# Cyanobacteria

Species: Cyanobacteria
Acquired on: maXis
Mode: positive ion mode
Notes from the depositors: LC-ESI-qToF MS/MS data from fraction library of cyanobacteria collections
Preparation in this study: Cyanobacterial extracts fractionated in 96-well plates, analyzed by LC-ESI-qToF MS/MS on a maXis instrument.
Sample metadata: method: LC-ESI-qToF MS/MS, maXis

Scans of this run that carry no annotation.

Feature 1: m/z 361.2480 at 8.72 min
361.245 100
359.257 11
184.072 5
85.042 4
187.155 4
97.979 3
158.965 3
302.781 3
359.155 3
309.253 3
225.050 3
357.215 3
128.062 3
274.122 3
347.224 3
220.975 3
343.289 3
100.936 3
226.947 3
263.844 3
104.969 3
222.113 3

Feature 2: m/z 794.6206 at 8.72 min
794.612 100
776.605 80
777.602 62
184.073 32
236.150 32
778.607 24
514.372 24
116.069 18
498.374 18
162.117 17
480.371 16
515.377 16
792.591 16
500.385 15
659.419 12
237.148 11
496.360 11
316.954 10
499.374 10
165.164 10
765.330 10
219.112 10

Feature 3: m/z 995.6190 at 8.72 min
991.644 100
549.310 93
802.450 92
993.638 87
928.465 76
225.083 72
573.228 64
898.432 63
184.075 62
220.937 62
197.015 61
500.096 61
485.223 59
386.195 58
859.561 58
960.977 58
431.163 57
991.502 57
274.132 55
324.235 54
214.150 53
336.914 53

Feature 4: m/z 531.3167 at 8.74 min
531.312 100
529.332 5
528.827 2
457.753 2
227.122 1
496.330 1
528.306 1
413.854 1
457.248 1
419.220 1
497.327 1
200.099 1
287.143 1
274.136 1
421.238 1
141.052 1
243.157 1
413.341 1
520.823 1
155.075 1
393.205 1
443.227 1

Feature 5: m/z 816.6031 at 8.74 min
729.529 100
816.595 76
730.530 44
184.074 40
319.225 15
713.536 14
814.587 12
731.533 12
757.516 9
732.536 8
320.231 7
714.529 7
758.523 6
798.595 6
685.497 6
431.276 5
715.533 5
812.598 5
258.102 4
743.563 4

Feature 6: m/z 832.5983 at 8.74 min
832.592 100
184.071 34
503.295 19
830.573 11
746.535 10
812.543 10
745.522 9
643.417 9
307.188 9
727.507 8
601.411 7
345.239 7
517.313 7
431.280 7
475.303 6
531.323 6
617.406 6
573.388 6
560.363 6
504.291 6
829.525 6
632.418 6

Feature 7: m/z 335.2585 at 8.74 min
335.254 100
333.240 30
333.213 28
295.195 23
313.202 12
294.238 11
285.226 11
276.731 7
333.155 7
276.222 7
294.733 7
109.105 7
123.830 7
298.097 7
235.194 6
324.131 6
103.022 6
158.115 6
230.901 6
185.146 6
277.216 6
317.214 6

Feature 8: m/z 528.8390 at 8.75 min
528.833 100
526.294 66
527.315 65
429.212 62
523.284 61
243.116 59
507.281 55
440.738 54
232.129 53
233.081 53
177.113 52
275.211 52
526.824 52
127.149 51
299.159 51
526.439 51
271.145 50
204.132 49
400.193 48
443.727 47
178.079 46
357.216 46

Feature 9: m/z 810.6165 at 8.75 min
810.608 100
514.373 33
184.073 32
808.596 24
236.149 19
496.363 16
776.604 15
568.379 13
792.606 12
729.523 12
807.584 11
793.598 10
551.440 10
515.377 9
806.575 8
295.200 7
443.281 7
624.452 7
400.262 7
723.522 7
498.373 7
529.397 7

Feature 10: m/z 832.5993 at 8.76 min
832.589 100
184.072 41
643.418 32
745.526 26
644.419 15
503.300 15
746.526 12
573.366 8
830.577 8
282.127 8
319.221 7
729.511 7
627.417 7
431.276 6
590.358 6
487.303 6
605.386 6
631.417 6
560.363 6
347.230 5
475.310 5
602.418 5

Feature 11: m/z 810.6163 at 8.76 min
810.608 100
184.073 36
514.371 36
776.598 33
793.602 20
708.493 18
568.382 17
236.148 15
808.592 14
610.433 13
709.505 13
777.609 12
624.448 11
569.387 10
144.098 10
792.602 10
729.520 9
260.144 9
551.440 9
498.371 9
418.286 8
496.360 8

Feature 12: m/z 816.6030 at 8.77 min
816.593 100
729.527 81
184.073 71
730.531 37
814.564 28
319.224 26
731.525 19
796.553 16
714.526 14
813.609 14
713.534 14
813.549 13
758.525 12
812.612 12
512.339 11
461.289 11
812.546 11
757.526 11
797.578 11
802.615 11
757.440 10
160.099 9

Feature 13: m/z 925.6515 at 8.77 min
925.644 100
922.008 19
184.074 11
921.690 8
789.986 8
924.029 8
922.567 8
923.008 8
790.997 7
188.022 7
890.559 7
186.071 7
475.275 6
923.108 6
277.246 6
409.290 6
763.444 6
323.240 6
301.207 5
321.111 5
556.813 5
507.091 5

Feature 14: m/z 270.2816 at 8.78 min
270.279 100
133.104 12
113.061 10
97.094 10
147.086 9
233.166 9
227.121 9
208.061 9
145.099 8
196.134 8
229.196 6

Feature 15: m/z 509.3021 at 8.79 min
509.297 100
507.314 10
239.236 8
474.813 6
474.316 6
506.813 5
121.099 4
479.280 4
506.280 4
257.244 4
221.232 3
379.238 3
144.074 3
431.159 3
147.095 3
441.301 3
477.273 3
133.093 3
498.803 3
149.057 3
171.066 3
286.231 3

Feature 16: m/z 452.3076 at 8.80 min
452.301 100
329.184 12
441.312 9
449.332 8
146.996 7
429.228 6
188.104 6
441.803 6
442.328 6
155.027 6
363.703 6
449.284 6
351.189 5
391.218 5
450.293 5
315.225 5
225.257 5
394.283 5
412.243 5
193.019 5
315.154 5
330.179 5

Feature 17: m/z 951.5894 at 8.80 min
951.580 100
882.630 7
881.615 6
949.304 4
947.614 4
264.848 4
687.406 4
171.121 4
355.116 4
948.626 3
720.539 3
245.184 3
693.194 3
146.071 3
226.956 3
263.153 3
693.126 3
747.406 3
351.166 3
331.171 3
573.172 3
244.991 3

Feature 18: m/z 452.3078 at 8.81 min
452.302 100
441.310 6
441.813 5
449.293 3
449.331 3
449.793 3
450.781 2
330.182 2
141.055 2
450.334 2
149.135 2
210.107 2
421.282 2
443.785 2
351.211 2
166.094 2
329.184 2
344.762 2
197.933 2
382.173 1
420.188 1
431.313 1

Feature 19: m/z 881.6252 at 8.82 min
881.614 100
184.073 19
878.543 7
877.606 6
870.121 5
232.904 4
437.735 4
259.078 4
687.880 4
811.550 4
124.109 4
792.469 4
828.817 4
149.057 4
494.566 4
309.292 4
515.362 4
541.196 4
726.534 4
860.496 3
255.175 3
273.076 3

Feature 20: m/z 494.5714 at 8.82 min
494.565 100
245.128 9
452.316 8
418.350 8
182.090 8
209.098 8
242.279 7
492.784 7
461.295 7
462.369 7
475.362 7
412.133 7
463.773 7
197.099 6
260.072 6
117.070 6
373.216 6
145.077 6
326.001 6
288.925 6
351.688 6
479.205 6

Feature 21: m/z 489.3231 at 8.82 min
487.285 100
452.296 87
452.806 70
487.786 70
487.472 64
423.729 52
213.113 45
456.327 45
173.139 44
453.790 43
478.774 43
288.924 41
184.024 40
184.113 40
342.280 40
390.336 40
485.798 40
486.965 39
207.051 39
453.302 39
104.969 38
188.055 38

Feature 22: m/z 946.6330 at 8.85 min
183.123 100
946.628 97
184.071 92
776.538 92
943.005 86
198.137 84
239.237 84
517.311 84
566.321 84
881.548 84
272.199 83
344.016 79
516.357 79
881.623 79
198.098 78
527.286 78
560.831 78
593.310 78
216.001 76
104.104 75
133.102 75
376.236 75

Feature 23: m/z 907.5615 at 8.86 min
907.555 100
837.589 41
200.165 17
903.576 14
839.612 14
904.546 13
905.535 12
323.086 10
186.076 10
566.250 10
492.326 10
870.615 9
901.473 9
347.161 9
612.407 9
634.881 9
175.151 9
315.119 9
485.303 9
865.086 9
551.197 8
272.130 8

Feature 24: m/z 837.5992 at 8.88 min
837.590 100
184.072 32
834.604 17
835.506 9
226.949 9
566.896 8
816.614 6
430.914 6
804.598 5
702.877 5
834.527 5
549.347 5
823.547 5
834.469 5
820.562 4
628.373 4
820.518 4
154.995 4
818.503 4
524.315 4
547.311 4
833.630 4

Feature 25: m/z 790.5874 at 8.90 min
184.070 100
790.584 60
788.577 59
236.150 56
383.217 31
772.584 30
514.367 29
744.568 26
687.517 24
773.574 24
124.996 20
677.413 20
247.026 20
353.210 20
513.277 20
666.483 20
599.405 19
310.241 19
163.104 18
470.135 18
695.535 18
173.089 17

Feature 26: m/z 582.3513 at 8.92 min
582.346 100
580.367 33
104.104 15
579.871 13
571.358 12
199.108 12
546.362 12
580.420 12
502.289 11
419.232 11
487.248 11
543.676 11
353.195 11
255.268 10
580.245 10
309.674 10
548.891 10
514.387 9
160.081 9
127.148 9
141.055 9
521.275 9

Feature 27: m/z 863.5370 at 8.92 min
863.525 100
184.071 65
185.073 29
186.074 21
793.570 21
860.581 19
681.496 14
211.153 13
859.580 13
146.984 12
238.081 12
586.162 12
599.414 12
441.344 12
794.566 12
462.296 11
554.229 11
419.165 11
626.250 10
226.953 10
274.159 10
663.484 10

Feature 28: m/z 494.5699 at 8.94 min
494.565 100
184.072 11
492.560 7
185.119 6
152.031 6
337.196 6
168.070 6
242.307 6
362.933 5
329.998 5
491.345 5
468.871 5
257.189 5
336.217 5
150.123 5
178.103 5
321.039 5
422.505 5
301.214 4
413.342 4
476.986 4
258.163 4

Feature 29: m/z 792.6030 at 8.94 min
792.596 100
514.372 37
184.071 33
790.574 18
497.362 18
237.158 17
515.380 17
789.583 17
776.602 13
262.156 13
788.560 12
777.581 12
178.100 12
200.129 12
716.492 11
144.105 11
274.162 11
480.409 10
712.537 10
166.079 10
691.377 10
278.151 10

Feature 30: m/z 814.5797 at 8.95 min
184.072 100
814.578 56
727.518 34
812.605 20
236.147 19
812.650 18
728.505 17
811.583 15
812.480 14
810.609 14
811.508 14
238.164 13
804.059 13
243.209 12
281.110 12
343.230 12
777.592 12
677.900 12
730.671 12
810.566 12
498.438 11
452.346 11

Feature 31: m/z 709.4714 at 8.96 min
709.466 100
706.502 2
236.154 2
204.048 2
612.435 2
150.140 2
667.427 2
705.568 2
189.143 1
707.354 1
247.130 1
418.314 1
649.766 1
201.073 1
223.132 1
446.362 1
226.945 1
210.185 1
369.262 1
664.448 1
129.055 1
293.097 1

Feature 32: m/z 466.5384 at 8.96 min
466.535 100
463.283 10
242.282 6
306.136 5
171.220 5
147.120 4
329.153 4
403.093 4
245.078 4
156.966 4
154.156 4
265.976 4
271.077 4
463.788 4
218.098 4
218.239 4
313.214 4
418.367 3
231.071 3
241.270 3
139.087 3
318.704 3

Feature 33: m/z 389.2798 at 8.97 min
389.275 100
300.697 9
322.157 8
339.267 7
184.083 7
179.100 7
314.956 7
341.242 7
227.163 6
373.293 6
90.916 6
149.023 6
306.080 6
369.193 6
319.753 6
371.231 6
117.075 6
102.951 6
291.230 6
337.240 6
366.167 6
104.969 6

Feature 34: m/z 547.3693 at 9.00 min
545.377 100
122.060 93
517.311 83
425.234 77
536.378 75
536.871 75
411.741 68
535.401 68
184.110 66
362.183 65
533.289 65
544.889 62
272.149 61
511.326 59
141.052 58
533.253 56
544.442 56
544.507 56
545.299 56
465.327 55
405.241 54
358.865 52

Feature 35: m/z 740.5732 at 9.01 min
740.566 100
738.550 38
652.481 32
722.556 12
500.357 12
428.336 8
723.554 7
653.481 7
720.533 7
706.557 7
446.345 6
721.538 6
705.542 6
737.513 6
260.151 5
610.431 5
556.424 4
514.376 4
501.360 4
236.150 3
184.076 3
704.550 3

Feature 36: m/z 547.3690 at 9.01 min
547.363 100
384.242 7
527.756 6
443.169 6
107.086 6
163.051 6
537.378 6
289.155 6
430.755 5
188.104 5
281.139 5
545.373 5
252.044 5
545.427 5
504.387 5
544.863 5
255.266 5
281.109 5
544.392 5
544.897 5
210.116 4
391.296 4

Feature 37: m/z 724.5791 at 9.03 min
706.556 100
724.570 96
707.564 36
722.556 35
705.542 25
708.569 20
722.501 20
704.537 20
202.141 16
428.342 14
446.352 13
690.562 12
545.454 12
184.076 11
721.550 11
447.350 11
551.112 11
472.353 11
722.450 10
722.880 10
496.353 10
561.769 10

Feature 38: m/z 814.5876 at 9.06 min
184.072 100
814.576 28
812.537 17
812.571 17
682.553 13
569.323 12
795.607 12
455.313 12
399.389 11
706.588 11
320.223 10
307.125 10
189.134 10
514.846 9
104.104 9
360.250 9
455.282 9
766.041 9
146.100 9
236.129 9
768.262 9
811.694 9

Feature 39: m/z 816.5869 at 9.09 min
184.073 100
816.586 27
635.433 16
814.577 15
798.565 15
812.537 14
378.691 12
260.152 12
167.135 11
455.207 11
687.467 11
410.156 10
179.113 10
353.232 10
644.474 10
175.043 10
187.013 10
226.946 10
580.264 10
800.566 10
226.971 10
362.929 10

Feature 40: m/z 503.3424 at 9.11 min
501.349 100
133.097 49
371.736 42
492.351 42
387.259 38
479.754 38
482.347 36
365.245 35
95.083 34
160.124 34
220.934 34
309.193 34
301.919 33
482.456 32
251.122 31
358.725 30
469.237 30
465.184 29
460.116 28
469.357 28
501.309 25

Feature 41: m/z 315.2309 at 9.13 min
184.118 100
313.168 93
296.124 76
141.956 74
313.277 73
80.015 67
287.883 67
203.183 66
181.108 63
257.179 61
177.050 60
131.082 59
135.045 59
163.145 59
267.171 59
295.131 59
239.172 57
246.838 57
157.103 56
173.131 54
161.135 53
196.069 53

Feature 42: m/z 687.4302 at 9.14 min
687.420 100
683.435 20
684.443 15
640.493 12
685.359 12
141.056 11
684.996 11
685.603 10
350.886 10
349.266 9
493.208 9
243.117 9
278.968 9
196.122 9
587.323 9
178.081 9
213.065 9
289.273 8
406.728 8
214.113 8
555.081 8
585.491 8

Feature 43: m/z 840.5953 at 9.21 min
184.072 100
226.951 19
838.544 14
840.588 14
838.612 12
752.514 12
820.545 11
824.581 11
184.102 10
655.479 10
187.024 10
753.512 10
558.363 9
476.247 9
539.225 9
706.688 9
779.505 9
584.249 8
635.446 8
196.075 8
222.086 8
702.931 8

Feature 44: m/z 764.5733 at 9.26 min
764.565 100
636.450 21
184.073 17
748.571 17
762.540 16
746.558 12
554.404 7
185.075 6
728.546 6
749.577 6
750.589 6
637.446 6
731.556 6
500.352 6
760.521 5
285.249 5
761.461 5
678.490 5
568.424 5
597.430 5
260.145 5
226.950 4

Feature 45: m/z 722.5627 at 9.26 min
722.558 100
706.563 39
446.351 29
704.549 20
236.148 18
719.510 15
655.796 14
705.679 13
718.512 13
144.101 13
664.361 12
720.539 12
242.041 12
475.366 12
145.108 11
177.169 11
201.090 11
287.158 11
400.257 11
267.084 10
510.368 10
163.074 10

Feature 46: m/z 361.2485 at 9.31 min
361.244 100
149.021 11
102.956 9
191.104 8
312.858 7
158.963 7
343.713 7
348.809 7
249.048 7
359.138 7
184.075 6
203.183 6
242.201 6
181.103 6
247.132 6
210.040 6
275.786 6
226.960 6
190.159 6
319.881 5
329.224 5
359.311 5

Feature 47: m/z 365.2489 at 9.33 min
365.244 100
362.249 11
158.965 7
363.318 7
363.286 6
333.277 5
226.951 5
90.976 5
141.132 4
363.245 4
363.193 4
235.059 4
307.264 3
121.059 3
337.231 3
268.232 3
277.241 3
336.212 3
170.870 3
327.028 3
117.053 3
149.026 3

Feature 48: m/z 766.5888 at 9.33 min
764.560 100
596.408 50
678.487 48
500.356 37
636.455 33
184.073 26
597.419 24
748.560 23
428.336 22
749.564 20
554.411 20
750.575 18
498.897 17
596.446 17
487.342 17
274.161 16
430.912 16
746.549 15
458.299 15
637.448 15
763.556 15
260.152 14

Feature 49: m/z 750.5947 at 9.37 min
709.377 100
711.376 51
732.570 42
733.575 39
748.563 36
730.562 35
710.383 35
731.563 35
746.490 25
712.376 24
713.386 15
693.344 13
644.498 10
747.490 9
227.100 9
407.198 8
746.841 7
184.071 7
200.125 7
695.350 7
257.249 7
430.919 7

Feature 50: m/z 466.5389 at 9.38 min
466.534 100
365.265 3
463.243 2
463.765 2
293.243 2
449.366 2
127.118 2
464.382 2
155.032 2
107.969 2
218.895 2
177.121 2
463.298 2
366.286 2
151.063 2
296.202 2
338.234 2
374.755 2
396.712 2
353.243 2
183.037 2
464.280 2

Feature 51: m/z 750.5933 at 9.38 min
709.381 100
710.378 60
711.382 46
732.575 34
748.574 32
712.378 27
730.564 27
184.071 23
733.578 23
731.557 22
746.561 19
747.557 15
747.500 13
748.500 12
577.537 11
520.359 10
653.322 9
387.796 9
478.339 9
693.345 9
158.967 8
696.335 8

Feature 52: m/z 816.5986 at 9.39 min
184.072 100
816.588 24
644.484 16
813.528 16
814.554 16
185.076 15
711.509 14
661.488 12
216.115 11
193.049 11
738.427 11
763.933 11
801.408 11
802.611 11
531.714 11
799.585 11
616.031 10
689.562 10
800.577 10
582.414 10
636.345 10
746.480 10

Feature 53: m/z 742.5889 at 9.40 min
742.581 100
740.567 24
722.556 11
500.357 9
739.583 7
236.148 7
260.148 6
723.565 6
416.268 6
610.427 5
332.169 5
428.337 5
261.154 5
669.507 5
708.449 5
739.505 4
559.332 4
514.372 4
184.070 4
344.246 4
600.438 3
708.964 3

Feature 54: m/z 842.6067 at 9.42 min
184.073 100
185.075 21
226.952 20
840.582 16
742.551 14
754.530 12
661.463 11
824.575 11
251.002 11
576.386 11
771.489 11
822.558 11
87.081 10
144.948 10
132.098 10
377.225 10
607.290 10
839.600 9
151.095 9
184.115 9
492.409 9
796.542 9

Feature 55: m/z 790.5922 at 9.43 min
184.074 100
790.582 54
774.589 30
772.570 21
788.553 19
274.161 19
786.539 18
775.598 16
704.510 15
705.521 15
664.479 14
685.492 13
703.525 13
776.599 13
777.593 13
773.581 12
622.445 12
557.379 12
744.537 12
692.506 11
746.546 11
260.149 11

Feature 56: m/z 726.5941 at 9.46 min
726.591 100
708.572 82
709.579 43
706.561 30
724.565 30
446.348 25
723.555 24
707.564 24
710.579 22
236.149 18
722.555 15
458.367 10
447.346 9
691.571 9
497.364 9
641.484 8
486.343 7
685.425 7
252.876 7
314.162 7
626.457 7
627.463 7

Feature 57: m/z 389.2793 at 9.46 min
389.275 100
104.969 17
156.137 17
111.114 15
313.292 12
387.287 12
325.207 12
240.131 11
381.750 10
137.134 9
177.853 9
320.680 9
149.019 9
138.131 9
184.072 9
157.140 9
351.282 9
239.053 9
249.089 9
339.869 9
102.950 8
237.020 8

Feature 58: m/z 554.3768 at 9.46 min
554.371 100
551.356 23
552.405 21
552.361 14
552.479 12
543.375 12
196.067 11
357.792 11
453.422 10
181.101 10
551.884 9
109.103 9
475.836 9
122.093 8
530.330 8
235.094 8
416.834 8
121.064 8
237.152 8
184.072 8
201.127 8
371.285 7

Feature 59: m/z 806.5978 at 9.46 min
184.073 100
447.303 31
125.000 22
804.589 18
788.589 17
803.479 15
805.019 12
775.413 12
789.584 12
640.440 12
418.188 11
333.199 11
474.384 11
774.604 11
113.127 11
311.315 11
802.474 10
226.969 10
500.342 10
147.042 10
802.982 10
362.979 10

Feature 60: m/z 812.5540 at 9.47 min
184.073 100
812.552 32
810.609 21
810.570 19
448.321 16
810.472 13
185.072 11
730.551 11
447.318 11
687.479 11
389.270 10
794.539 10
317.203 10
808.578 9
810.529 9
809.573 9
158.968 9
553.292 9
730.000 9
778.536 9
792.591 8
672.811 8
